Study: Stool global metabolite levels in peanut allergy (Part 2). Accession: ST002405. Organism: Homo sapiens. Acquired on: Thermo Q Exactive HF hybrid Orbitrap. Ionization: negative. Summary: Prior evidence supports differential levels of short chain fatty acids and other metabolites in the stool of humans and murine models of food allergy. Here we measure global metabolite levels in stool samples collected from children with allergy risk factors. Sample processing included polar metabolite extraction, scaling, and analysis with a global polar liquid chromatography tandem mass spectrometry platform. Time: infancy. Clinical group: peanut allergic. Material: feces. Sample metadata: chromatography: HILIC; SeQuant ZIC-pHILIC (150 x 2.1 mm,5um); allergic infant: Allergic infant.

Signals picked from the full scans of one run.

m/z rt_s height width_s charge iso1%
625.342 171 1.1e5 15 1 45
543.299 171 1.1e5 21 1 37
301.130 171 1.1e5 20 - -
324.133 171 9.9e4 15 2 43
227.102 171 9.4e4 13 - -
282.654 171 8.3e4 10 - -
555.337 171 8.0e4 15 - -
265.147 171 7.5e4 33 - -
537.325 171 7.3e4 22 - -
551.305 171 7.2e4 10 - -
323.125 171 7.1e4 14 - -
367.158 171 6.8e4 8 - -
324.164 171 6.7e4 12 - -
323.169 171 6.5e4 13 - -
373.169 171 6.0e4 16 - -
553.285 171 5.8e4 10 - -
252.093 171 5.7e4 17 - -
495.243 171 4.6e4 18 - -
316.135 172 3.1e5 24 2 36
253.217 172 3.1e5 15 1 11
328.162 172 2.4e5 15 2 48
495.279 172 1.5e5 18 - -
239.201 172 1.4e5 13 - -
255.305 172 1.4e5 15 - -
509.258 172 1.4e5 15 1 26
497.258 172 1.3e5 19 1 34
262.104 172 1.3e5 13 - -
399.221 172 1.0e5 10 - -
309.127 172 9.7e4 19 - -
553.321 172 9.6e4 15 1 42
255.157 172 8.9e4 10 - -
303.127 172 7.9e4 21 - -
248.080 172 6.5e4 10 - -
245.085 172 6.3e4 19 - -
322.117 172 6.2e4 14 - -
317.124 172 6.2e4 19 - -
541.283 172 6.1e4 10 - -
441.195 172 5.9e4 13 - -
277.217 172 5.5e4 12 - -
483.279 172 5.4e4 11 - -
267.151 172 5.1e4 14 - -
569.280 172 4.9e4 18 - -
585.311 172 4.9e4 17 - -
302.119 172 4.8e4 14 - -
481.263 172 4.8e4 15 - -
387.185 172 4.6e4 18 - -
246.093 172 4.5e4 8 - -
247.136 174 3.0e5 17 2 37
239.120 174 2.0e5 17 - -
248.627 174 1.7e5 18 - -
255.308 174 1.2e5 15 - -
303.611 174 1.0e5 25 - -
326.180 174 1.0e5 14 - -
318.132 174 9.2e4 18 - -
558.319 174 8.7e4 18 - -
281.333 174 8.4e4 9 - -
250.105 174 8.2e4 10 - -
448.198 174 7.7e4 12 - -
545.314 174 7.4e4 17 - -
324.291 174 7.1e4 12 - -
300.164 174 7.0e4 10 - -
355.264 174 6.7e4 15 - -
501.217 174 5.5e4 9 - -
574.314 174 5.3e4 14 - -
541.248 174 5.2e4 17 - -
89.039 174 4.9e4 38 - -
267.197 174 4.6e4 12 - -
513.254 176 3.5e5 15 1 28
287.096 176 3.4e5 12 - -
499.237 176 3.3e5 15 1 26
511.274 176 3.3e5 19 1 22
269.212 176 3.2e5 15 1 14
285.244 176 3.2e5 14 1 17
527.268 176 2.5e5 19 1 37
213.186 176 2.4e5 14 - -
369.174 176 2.1e5 15 - -
297.117 176 2.0e5 14 - -
571.294 176 1.8e5 20 1 33
295.228 176 1.7e5 14 - -
293.176 176 1.7e5 12 - -
242.609 176 1.6e5 14 - -
241.181 176 1.2e5 15 - -
279.614 176 1.2e5 10 - -
298.275 176 1.2e5 17 - -
349.166 176 1.1e5 16 - -
569.315 176 1.0e5 13 - -
308.120 176 9.7e4 20 - -
263.112 176 8.8e4 12 - -
525.252 176 8.8e4 19 - -
371.190 176 8.6e4 12 - -
275.114 176 8.3e4 10 - -
374.245 176 7.7e4 12 - -
571.331 176 7.5e4 17 - -
326.306 176 6.2e4 17 - -
516.271 176 6.1e4 14 - -
98.024 176 5.8e4 34 - -
538.330 176 4.9e4 9 - -
234.128 176 4.8e4 16 - -
441.232 176 4.7e4 9 - -
240.128 178 1.9e5 17 2 42
